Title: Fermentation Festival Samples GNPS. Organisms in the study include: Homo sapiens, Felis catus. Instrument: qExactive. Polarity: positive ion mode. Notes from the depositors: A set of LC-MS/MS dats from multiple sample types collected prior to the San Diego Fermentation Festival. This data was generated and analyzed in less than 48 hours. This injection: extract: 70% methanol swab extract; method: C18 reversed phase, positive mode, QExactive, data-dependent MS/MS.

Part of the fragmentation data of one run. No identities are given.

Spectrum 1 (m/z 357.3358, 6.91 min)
135.117(1.000), 149.132(0.793)
121.101(0.791), 109.101(0.691)
163.148(0.634), 107.086(0.503)
139.112(0.436), 125.096(0.405)
177.164(0.396), 153.127(0.376)

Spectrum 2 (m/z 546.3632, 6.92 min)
251.055(1.000), 223.060(0.341)
269.065(0.278), 207.065(0.221)
279.122(0.131), 179.070(0.109)
177.054(0.097), 205.049(0.086)
307.117(0.085), 325.128(0.082)

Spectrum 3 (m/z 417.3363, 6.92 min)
273.221(1.000), 135.117(0.937)
417.336(0.685), 109.101(0.620)
121.101(0.608), 399.323(0.586)
149.132(0.519), 255.210(0.494)
275.272(0.404), 107.086(0.401)

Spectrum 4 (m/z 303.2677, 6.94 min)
121.101(1.000), 303.268(0.758)
135.117(0.702), 109.101(0.673)
119.085(0.530), 133.101(0.439)
107.086(0.405), 163.149(0.336)
131.085(0.334), 285.257(0.334)

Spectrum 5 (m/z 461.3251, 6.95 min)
461.326(1.000), 401.305(0.704)
261.148(0.667), 243.138(0.638)
383.292(0.625), 109.101(0.596)
189.091(0.577), 111.117(0.490)
317.210(0.488), 415.316(0.476)

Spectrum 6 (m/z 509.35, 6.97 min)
197.078(1.000), 313.273(0.431)
253.105(0.207), 468.354(0.141)
109.101(0.121), 155.010(0.096)
245.046(0.082), 165.090(0.046)
121.101(0.044), 149.059(0.044)

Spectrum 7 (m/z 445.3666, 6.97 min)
427.357(1.000), 191.106(0.832)
409.346(0.644), 287.200(0.609)
109.101(0.402), 175.112(0.390)
165.091(0.338), 123.117(0.243)
173.096(0.206), 247.241(0.206)

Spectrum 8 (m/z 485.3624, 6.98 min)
137.132(1.000), 123.117(0.400)
109.101(0.369), 425.341(0.309)
245.153(0.171), 351.304(0.171)
149.132(0.148), 173.132(0.148)
247.169(0.143), 201.164(0.143)

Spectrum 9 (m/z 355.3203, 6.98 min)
109.101(1.000), 123.117(0.621)
111.117(0.600), 135.117(0.275)
137.132(0.258), 319.300(0.244)
121.101(0.243), 149.133(0.223)
113.096(0.197), 301.288(0.164)

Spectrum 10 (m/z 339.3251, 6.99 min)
279.268(1.000), 121.101(0.333)
135.117(0.320), 109.101(0.257)
107.086(0.189), 149.132(0.182)
163.148(0.137), 123.117(0.137)
111.117(0.120), 139.112(0.113)

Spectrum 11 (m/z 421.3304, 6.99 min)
275.273(1.000), 135.117(0.798)
375.325(0.570), 121.101(0.402)
235.169(0.342), 109.101(0.330)
199.148(0.296), 245.153(0.283)
163.148(0.257), 123.117(0.249)

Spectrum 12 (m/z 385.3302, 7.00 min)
109.101(1.000), 121.101(0.961)
135.117(0.847), 123.117(0.425)
107.086(0.398), 149.133(0.384)
111.117(0.182), 137.132(0.166)
101.060(0.129), 163.148(0.128)

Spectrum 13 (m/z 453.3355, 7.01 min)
435.325(1.000), 453.336(0.428)
121.101(0.154), 407.331(0.147)
109.101(0.147), 189.165(0.125)
187.148(0.125), 135.117(0.118)
203.180(0.113), 119.086(0.107)

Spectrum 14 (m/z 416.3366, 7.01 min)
125.060(1.000), 143.070(0.642)
109.101(0.146), 239.237(0.141)
123.117(0.081), 115.076(0.078)
137.132(0.043), 113.060(0.040)
111.117(0.020)

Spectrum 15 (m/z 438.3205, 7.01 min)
121.101(1.000), 135.117(0.699)
109.101(0.453), 107.049(0.432)
107.086(0.417), 133.101(0.414)
131.086(0.381), 219.210(0.377)
171.117(0.355), 119.086(0.314)

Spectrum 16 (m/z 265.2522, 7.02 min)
265.252(1.000), 247.242(0.694)
135.117(0.636), 121.101(0.599)
109.101(0.532), 149.132(0.404)
107.086(0.284), 111.117(0.269)
123.117(0.262), 163.148(0.237)

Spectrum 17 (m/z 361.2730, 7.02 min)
121.101(1.000), 135.117(0.762)
219.210(0.653), 283.241(0.485)
171.117(0.328), 105.070(0.320)
107.086(0.317), 123.117(0.317)
301.252(0.305), 361.273(0.301)

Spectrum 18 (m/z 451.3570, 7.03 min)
187.148(1.000), 201.164(0.780)
203.179(0.145), 189.163(0.135)
391.335(0.110), 175.148(0.075)
145.101(0.073), 121.101(0.071)
131.085(0.071), 109.101(0.070)

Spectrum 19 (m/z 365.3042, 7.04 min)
121.101(1.000), 109.101(0.945)
135.117(0.799), 107.086(0.501)
123.117(0.444), 133.101(0.421)
287.273(0.364), 147.117(0.338)
161.132(0.336), 149.132(0.323)

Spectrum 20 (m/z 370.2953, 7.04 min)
311.258(1.000), 293.247(0.539)
111.044(0.120), 121.101(0.114)
135.117(0.098), 265.252(0.096)
247.241(0.077), 109.101(0.051)
107.086(0.047), 149.132(0.038)

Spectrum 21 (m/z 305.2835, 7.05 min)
305.283(1.000), 119.086(0.949)
133.101(0.844), 137.096(0.582)
105.070(0.554), 121.101(0.539)
109.101(0.530), 123.080(0.488)
107.086(0.407), 147.117(0.403)

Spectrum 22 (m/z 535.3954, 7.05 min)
535.392(1.000), 335.219(0.651)
195.099(0.250), 197.078(0.081)
391.208(0.071), 507.275(0.060)
221.114(0.036), 317.207(0.031)
517.374(0.028), 109.101(0.028)

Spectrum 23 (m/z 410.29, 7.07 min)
149.060(1.000), 227.200(0.996)
105.034(0.119), 375.325(0.030)
109.102(0.029), 235.169(0.023)

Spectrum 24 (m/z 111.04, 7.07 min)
102.957(1.000), 106.984(0.681)

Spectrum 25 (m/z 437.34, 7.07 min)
324.281(1.000), 109.101(0.191)
419.331(0.159), 123.117(0.153)
299.200(0.134), 171.117(0.128)
137.132(0.126), 121.101(0.116)
149.132(0.115), 147.117(0.113)

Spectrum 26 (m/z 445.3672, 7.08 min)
409.347(1.000), 269.190(0.796)
427.357(0.699), 107.086(0.591)
109.101(0.564), 159.117(0.486)
123.081(0.456), 173.096(0.434)
111.117(0.425), 135.117(0.402)

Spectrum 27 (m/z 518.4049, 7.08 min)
313.273(1.000), 227.127(0.752)
245.138(0.537), 189.112(0.481)
125.096(0.347), 483.367(0.237)
171.101(0.155), 109.101(0.074)
239.236(0.065), 107.086(0.054)

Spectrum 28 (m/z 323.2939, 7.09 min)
323.295(1.000), 109.101(0.672)
121.101(0.659), 113.060(0.515)
133.101(0.402), 135.117(0.395)
107.086(0.381), 119.086(0.313)
305.283(0.305), 123.117(0.281)

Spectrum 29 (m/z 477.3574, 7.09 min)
275.273(1.000), 395.331(0.826)
423.325(0.774), 135.117(0.687)
367.335(0.572), 109.101(0.557)
163.148(0.518), 149.132(0.499)
413.342(0.458), 121.101(0.429)

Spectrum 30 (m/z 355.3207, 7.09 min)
109.101(1.000), 123.117(0.623)
121.101(0.621), 133.101(0.599)
111.117(0.598), 135.117(0.490)
147.117(0.464), 301.288(0.423)
161.133(0.409), 175.148(0.381)

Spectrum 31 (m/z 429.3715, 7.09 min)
135.117(1.000), 275.273(0.875)
121.101(0.423), 163.148(0.359)
107.086(0.320), 109.101(0.315)
149.132(0.278), 177.164(0.249)
393.351(0.206), 123.117(0.187)

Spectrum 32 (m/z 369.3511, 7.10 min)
147.117(1.000), 369.351(0.954)
161.132(0.840), 135.117(0.550)
109.101(0.544), 149.133(0.339)
175.148(0.336), 121.101(0.271)
123.117(0.271), 215.179(0.245)

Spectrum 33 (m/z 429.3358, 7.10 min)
135.117(1.000), 275.273(0.811)
121.101(0.392), 163.148(0.383)
109.101(0.323), 149.132(0.306)
107.086(0.264), 177.164(0.226)
133.101(0.164), 123.117(0.163)

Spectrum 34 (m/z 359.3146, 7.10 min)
341.305(1.000), 109.102(0.814)
123.117(0.479), 111.117(0.283)
137.133(0.200), 285.280(0.183)
249.257(0.070), 103.076(0.041)
121.102(0.040), 135.117(0.027)

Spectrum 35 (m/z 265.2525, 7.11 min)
265.252(1.000), 121.101(0.654)
247.242(0.645), 135.117(0.637)
109.101(0.506), 149.132(0.390)
107.086(0.292), 163.148(0.284)
111.117(0.280), 123.117(0.272)

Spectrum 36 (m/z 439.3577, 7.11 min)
439.358(1.000), 109.101(0.785)
121.101(0.572), 119.086(0.532)
235.169(0.474), 421.346(0.445)
173.132(0.429), 123.117(0.407)
191.179(0.375), 175.148(0.375)

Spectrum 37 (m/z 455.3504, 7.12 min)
137.132(1.000), 187.148(0.703)
191.179(0.533), 109.101(0.441)
395.331(0.417), 123.117(0.404)
377.320(0.327), 215.143(0.313)
161.132(0.299), 121.101(0.274)

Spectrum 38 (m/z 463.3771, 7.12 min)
427.356(1.000), 109.101(0.833)
147.117(0.750), 121.101(0.695)
149.132(0.665), 191.106(0.664)
107.086(0.654), 445.370(0.622)
135.117(0.603), 159.117(0.590)

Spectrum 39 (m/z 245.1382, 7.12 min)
125.096(1.000), 189.112(0.635)
245.138(0.369), 107.086(0.210)
171.101(0.199), 227.179(0.098)
135.080(0.076), 153.091(0.072)
227.128(0.059), 143.107(0.057)

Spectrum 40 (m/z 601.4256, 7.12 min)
221.153(1.000), 165.091(0.848)
203.143(0.316), 159.117(0.203)
145.101(0.198), 133.101(0.198)
119.086(0.189), 147.080(0.179)
121.102(0.177), 239.018(0.167)

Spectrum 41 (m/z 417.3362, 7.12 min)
273.221(1.000), 255.211(0.583)
115.076(0.448), 151.075(0.266)
417.336(0.246), 152.079(0.231)
135.117(0.205), 399.326(0.195)
147.117(0.177), 133.101(0.173)

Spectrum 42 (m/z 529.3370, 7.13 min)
251.055(1.000), 269.065(0.376)
223.060(0.248), 151.075(0.213)
195.065(0.180), 227.091(0.104)
251.127(0.100), 197.081(0.059)
153.018(0.057), 279.123(0.036)

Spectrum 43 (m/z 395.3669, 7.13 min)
395.367(1.000), 159.117(0.511)
105.070(0.325), 147.117(0.261)
173.132(0.255), 145.101(0.245)
109.101(0.236), 133.101(0.234)
255.210(0.224), 161.132(0.213)

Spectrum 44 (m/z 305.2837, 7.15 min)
305.282(1.000), 119.086(0.711)
133.101(0.706), 109.101(0.556)
137.096(0.540), 121.101(0.533)
123.081(0.473), 105.070(0.460)
227.179(0.383), 107.086(0.365)

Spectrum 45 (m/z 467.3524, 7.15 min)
187.148(1.000), 175.148(0.804)
201.163(0.720), 269.226(0.615)
151.112(0.349), 109.101(0.348)
189.164(0.307), 467.351(0.241)
407.330(0.207), 123.117(0.198)

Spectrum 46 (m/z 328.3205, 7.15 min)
111.117(1.000), 135.117(0.690)
149.133(0.636), 121.101(0.628)
310.310(0.548), 109.101(0.525)
114.091(0.487), 100.076(0.442)
107.086(0.424), 111.081(0.382)

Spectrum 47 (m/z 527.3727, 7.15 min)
187.148(1.000), 175.148(0.673)
151.112(0.657), 201.164(0.634)
269.226(0.569), 109.101(0.347)
189.164(0.281), 123.117(0.251)
407.330(0.190), 215.179(0.167)

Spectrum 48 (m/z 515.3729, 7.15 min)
191.179(1.000), 187.148(0.613)
147.117(0.346), 161.132(0.329)
395.331(0.311), 203.179(0.306)
189.163(0.272), 173.132(0.230)
133.101(0.222), 135.117(0.187)

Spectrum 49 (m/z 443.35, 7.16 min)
425.340(1.000), 383.331(0.600)
340.275(0.569), 339.268(0.490)
109.101(0.378), 407.329(0.297)
443.347(0.283), 135.117(0.273)
121.101(0.260), 133.101(0.240)

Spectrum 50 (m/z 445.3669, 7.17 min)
409.346(1.000), 427.356(0.806)
269.190(0.630), 109.101(0.601)
135.117(0.461), 107.086(0.422)
147.117(0.395), 121.101(0.391)
145.101(0.386), 133.101(0.384)

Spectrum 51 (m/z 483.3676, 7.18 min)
125.096(1.000), 189.112(0.436)
109.101(0.328), 171.101(0.207)
107.086(0.175), 227.128(0.127)
135.081(0.114), 153.091(0.102)
167.107(0.096), 209.117(0.095)

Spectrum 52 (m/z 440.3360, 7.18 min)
121.101(1.000), 303.267(0.848)
109.101(0.691), 119.086(0.688)
133.101(0.661), 135.117(0.600)
285.257(0.598), 107.086(0.560)
131.085(0.499), 145.101(0.485)

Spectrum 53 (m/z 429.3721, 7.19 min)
411.362(1.000), 393.351(0.942)
429.373(0.889), 159.117(0.438)
109.101(0.358), 147.117(0.326)
253.195(0.317), 157.101(0.286)
145.101(0.271), 135.117(0.264)

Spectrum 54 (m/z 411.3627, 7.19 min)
411.363(1.000), 393.351(0.586)
159.117(0.270), 109.101(0.258)
157.101(0.247), 147.117(0.182)
145.101(0.180), 253.195(0.173)
121.101(0.170), 161.132(0.170)

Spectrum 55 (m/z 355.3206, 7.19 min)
109.101(1.000), 123.117(0.514)
111.117(0.339), 137.132(0.241)
121.101(0.237), 301.289(0.191)
308.899(0.174), 161.132(0.170)
107.086(0.169), 119.086(0.160)

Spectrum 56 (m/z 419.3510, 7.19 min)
273.257(1.000), 105.070(0.715)
133.101(0.589), 161.132(0.577)
147.117(0.435), 109.101(0.331)
401.343(0.304), 135.117(0.282)
383.330(0.271), 163.112(0.266)

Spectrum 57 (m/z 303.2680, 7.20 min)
303.268(1.000), 121.101(0.562)
133.101(0.451), 109.101(0.407)
135.117(0.401), 285.257(0.398)
119.086(0.385), 107.086(0.339)
147.117(0.332), 123.081(0.275)

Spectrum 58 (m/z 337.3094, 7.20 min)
109.101(1.000), 245.226(0.845)
111.117(0.650), 147.116(0.639)
133.101(0.618), 121.101(0.569)
161.132(0.532), 119.086(0.519)
123.117(0.505), 149.133(0.498)

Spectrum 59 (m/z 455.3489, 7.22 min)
437.341(1.000), 455.348(0.381)
395.331(0.322), 217.158(0.128)
109.100(0.106), 137.130(0.076)
409.346(0.069), 123.115(0.065)
191.179(0.057), 419.330(0.056)

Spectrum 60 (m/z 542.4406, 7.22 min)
158.081(1.000), 140.071(0.659)
524.430(0.380), 176.092(0.335)
542.440(0.223), 141.055(0.151)
128.071(0.092), 506.420(0.068)
123.044(0.063), 138.091(0.047)

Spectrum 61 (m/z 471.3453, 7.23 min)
231.210(1.000), 471.345(0.620)
161.132(0.457), 121.101(0.454)
109.101(0.355), 147.117(0.331)
135.117(0.308), 123.117(0.304)
149.133(0.292), 107.086(0.285)

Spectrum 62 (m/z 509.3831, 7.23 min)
125.096(1.000), 509.383(0.546)
189.112(0.413), 107.086(0.263)
109.102(0.209), 121.102(0.170)
135.117(0.163), 227.127(0.128)
171.102(0.126), 135.080(0.102)

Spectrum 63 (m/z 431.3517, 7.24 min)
275.273(1.000), 135.117(0.527)
163.148(0.341), 413.337(0.291)
121.101(0.249), 177.163(0.239)
109.101(0.221), 107.086(0.204)
287.200(0.201), 149.132(0.195)

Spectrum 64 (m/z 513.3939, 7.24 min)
203.179(1.000), 191.179(0.473)
189.164(0.418), 393.351(0.105)
201.164(0.098), 163.148(0.075)
109.101(0.072), 119.086(0.070)
175.148(0.069), 121.101(0.064)

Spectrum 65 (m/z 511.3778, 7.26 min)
203.179(1.000), 175.148(0.778)
201.164(0.619), 187.148(0.601)
189.164(0.518), 133.101(0.425)
147.117(0.401), 119.086(0.347)
109.101(0.345), 161.132(0.332)

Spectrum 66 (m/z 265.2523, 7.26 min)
265.252(1.000), 247.242(0.838)
135.117(0.769), 121.101(0.696)
109.101(0.592), 149.132(0.524)
163.148(0.381), 107.086(0.371)
123.117(0.354), 111.117(0.346)

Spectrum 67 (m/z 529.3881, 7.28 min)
189.164(1.000), 203.179(0.518)
201.163(0.218), 187.148(0.181)
119.086(0.144), 409.347(0.139)
177.164(0.137), 159.117(0.127)
149.132(0.121), 391.334(0.115)

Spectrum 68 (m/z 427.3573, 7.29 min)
109.101(1.000), 427.356(0.973)
205.195(0.798), 121.101(0.599)
149.132(0.456), 135.117(0.416)
107.086(0.350), 123.117(0.344)
409.345(0.341), 147.117(0.266)

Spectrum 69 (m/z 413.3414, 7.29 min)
125.060(1.000), 135.117(0.618)
109.101(0.508), 275.273(0.500)
143.070(0.497), 413.337(0.363)
395.370(0.336), 163.148(0.291)
121.101(0.286), 123.117(0.249)

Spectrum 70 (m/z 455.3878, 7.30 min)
109.101(1.000), 121.101(0.732)
135.117(0.657), 437.340(0.647)
203.179(0.626), 107.086(0.607)
161.132(0.603), 123.117(0.596)
147.117(0.517), 133.101(0.509)

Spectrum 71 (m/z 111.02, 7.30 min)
102.957(1.000), 106.015(0.572)

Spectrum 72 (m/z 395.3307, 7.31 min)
159.117(1.000), 145.101(0.949)
251.179(0.929), 109.101(0.799)
211.148(0.790), 253.195(0.735)
199.148(0.734), 133.101(0.655)
213.163(0.630), 293.226(0.622)

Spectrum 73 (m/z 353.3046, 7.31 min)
183.138(1.000), 169.122(0.616)
109.101(0.588), 141.127(0.556)
123.117(0.442), 121.101(0.423)
279.231(0.409), 135.117(0.382)
127.112(0.273), 169.159(0.246)

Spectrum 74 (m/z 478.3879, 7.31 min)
153.091(1.000), 415.356(0.470)
443.351(0.246), 397.346(0.150)
275.273(0.079), 425.340(0.067)
401.342(0.055), 379.334(0.046)
179.106(0.045), 135.117(0.044)

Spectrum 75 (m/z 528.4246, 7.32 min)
154.086(1.000), 172.097(0.516)
142.086(0.315), 137.060(0.258)
510.413(0.205), 136.076(0.182)
528.430(0.181), 190.107(0.172)
155.070(0.121), 492.407(0.115)

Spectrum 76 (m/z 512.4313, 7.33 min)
138.091(1.000), 156.102(0.727)
494.420(0.563), 512.434(0.366)
126.091(0.255), 174.112(0.248)
139.075(0.144), 154.086(0.127)
120.081(0.112), 110.097(0.082)

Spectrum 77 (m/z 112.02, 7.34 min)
100.510(1.000), 100.957(0.267)
109.515(0.135), 109.552(0.116)

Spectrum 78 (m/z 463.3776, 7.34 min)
381.351(1.000), 399.362(0.322)
427.357(0.281), 241.195(0.237)
409.346(0.225), 109.101(0.184)
145.101(0.177), 159.117(0.166)
227.179(0.153), 147.117(0.150)

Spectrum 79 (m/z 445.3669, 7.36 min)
381.351(1.000), 427.357(0.698)
409.346(0.509), 109.101(0.395)
399.363(0.385), 145.101(0.364)
147.117(0.352), 159.117(0.312)
241.195(0.285), 191.106(0.282)

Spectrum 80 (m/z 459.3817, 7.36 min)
189.164(1.000), 441.372(0.733)
203.179(0.673), 109.101(0.477)
147.117(0.471), 133.101(0.416)
121.101(0.382), 287.237(0.368)
191.179(0.352), 193.122(0.326)

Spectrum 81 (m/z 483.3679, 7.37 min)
209.117(1.000), 167.106(0.879)
191.106(0.381), 149.096(0.325)
163.112(0.323), 101.060(0.277)
111.081(0.136), 129.055(0.128)
121.101(0.116), 109.102(0.098)

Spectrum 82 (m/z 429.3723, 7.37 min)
165.091(1.000), 411.362(0.196)
393.351(0.193), 109.101(0.098)
159.117(0.082), 205.122(0.073)
429.375(0.072), 147.116(0.072)
145.101(0.066), 253.195(0.066)

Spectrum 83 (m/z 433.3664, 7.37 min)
397.346(1.000), 107.086(0.869)
415.357(0.853), 369.351(0.607)
379.337(0.495), 135.117(0.352)
121.101(0.329), 109.101(0.309)
147.117(0.298), 149.132(0.280)

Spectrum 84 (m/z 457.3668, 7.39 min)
439.357(1.000), 411.362(0.421)
243.210(0.355), 137.132(0.291)
301.216(0.229), 175.148(0.170)
421.346(0.149), 393.351(0.141)
303.231(0.122), 123.117(0.111)

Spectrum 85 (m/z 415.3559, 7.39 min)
397.346(1.000), 415.357(0.968)
379.335(0.662), 107.086(0.535)
109.101(0.450), 135.117(0.374)
133.101(0.316), 121.101(0.304)
161.133(0.268), 147.117(0.257)

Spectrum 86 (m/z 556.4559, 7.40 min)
138.091(1.000), 156.102(0.608)
313.273(0.558), 538.449(0.503)
227.127(0.364), 126.091(0.244)
139.075(0.218), 163.111(0.213)
174.112(0.198), 109.102(0.184)

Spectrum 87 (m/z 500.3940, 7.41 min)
209.117(1.000), 465.357(0.264)
191.106(0.233), 167.106(0.201)
149.096(0.155), 163.112(0.125)
109.101(0.085), 101.060(0.084)
129.055(0.064), 121.101(0.046)

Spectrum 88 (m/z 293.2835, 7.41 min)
135.117(1.000), 107.086(0.308)
149.132(0.281), 121.101(0.253)
163.148(0.239), 151.112(0.236)
109.102(0.223), 177.164(0.180)
293.282(0.104), 123.117(0.102)

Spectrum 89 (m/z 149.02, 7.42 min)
105.034(1.000), 149.023(0.998)
121.029(0.154), 107.086(0.071)
121.101(0.046), 131.049(0.034)

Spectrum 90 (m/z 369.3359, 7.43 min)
109.102(1.000), 123.117(0.398)
111.117(0.311), 137.132(0.182)
121.101(0.098), 107.086(0.093)
125.133(0.081), 149.132(0.077)
133.101(0.075), 351.304(0.066)

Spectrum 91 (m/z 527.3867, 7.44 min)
109.101(1.000), 203.179(0.632)
201.164(0.604), 189.164(0.601)
187.148(0.486), 107.086(0.459)
119.086(0.449), 133.101(0.423)
147.117(0.353), 121.101(0.341)

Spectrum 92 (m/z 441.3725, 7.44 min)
203.179(1.000), 441.374(0.978)
109.101(0.754), 423.361(0.644)
121.101(0.442), 123.117(0.402)
107.086(0.374), 217.195(0.359)
147.117(0.350), 135.117(0.334)

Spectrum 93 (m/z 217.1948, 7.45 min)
217.195(1.000), 121.101(0.326)
147.117(0.307), 161.132(0.307)
109.101(0.270), 107.086(0.184)
135.117(0.144), 123.117(0.111)
133.101(0.110), 119.086(0.066)

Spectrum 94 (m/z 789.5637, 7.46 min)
184.073(1.000), 789.564(0.767)
185.077(0.106), 415.281(0.084)
397.270(0.067), 125.000(0.036)

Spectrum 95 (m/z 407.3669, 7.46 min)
407.367(1.000), 149.132(0.655)
203.179(0.490), 269.226(0.430)
109.101(0.402), 271.242(0.377)
121.101(0.357), 107.086(0.309)
123.117(0.307), 135.117(0.304)

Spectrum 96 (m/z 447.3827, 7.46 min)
165.091(1.000), 429.372(0.781)
411.362(0.683), 393.351(0.334)
109.101(0.247), 149.132(0.182)
147.117(0.165), 123.117(0.164)
135.117(0.158), 159.117(0.155)

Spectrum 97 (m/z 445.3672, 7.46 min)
287.200(1.000), 427.357(0.982)
409.346(0.735), 269.190(0.700)
109.101(0.650), 107.086(0.545)
145.101(0.478), 391.335(0.469)
273.184(0.466), 121.101(0.456)

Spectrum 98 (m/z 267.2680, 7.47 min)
109.101(1.000), 123.117(0.356)
111.117(0.200), 137.132(0.043)
209.116(0.042), 123.081(0.041)
111.081(0.038), 121.101(0.037)
130.047(0.031), 191.107(0.025)

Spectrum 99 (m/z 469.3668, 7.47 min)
137.132(1.000), 469.367(0.750)
409.346(0.448), 123.117(0.437)
109.101(0.388), 173.132(0.245)
351.304(0.242), 201.164(0.182)
171.116(0.177), 149.132(0.168)

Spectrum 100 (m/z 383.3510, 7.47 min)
109.101(1.000), 111.117(0.813)
123.117(0.569), 135.117(0.392)
121.101(0.373), 137.132(0.318)
147.116(0.256), 133.101(0.239)
107.086(0.239), 149.133(0.223)
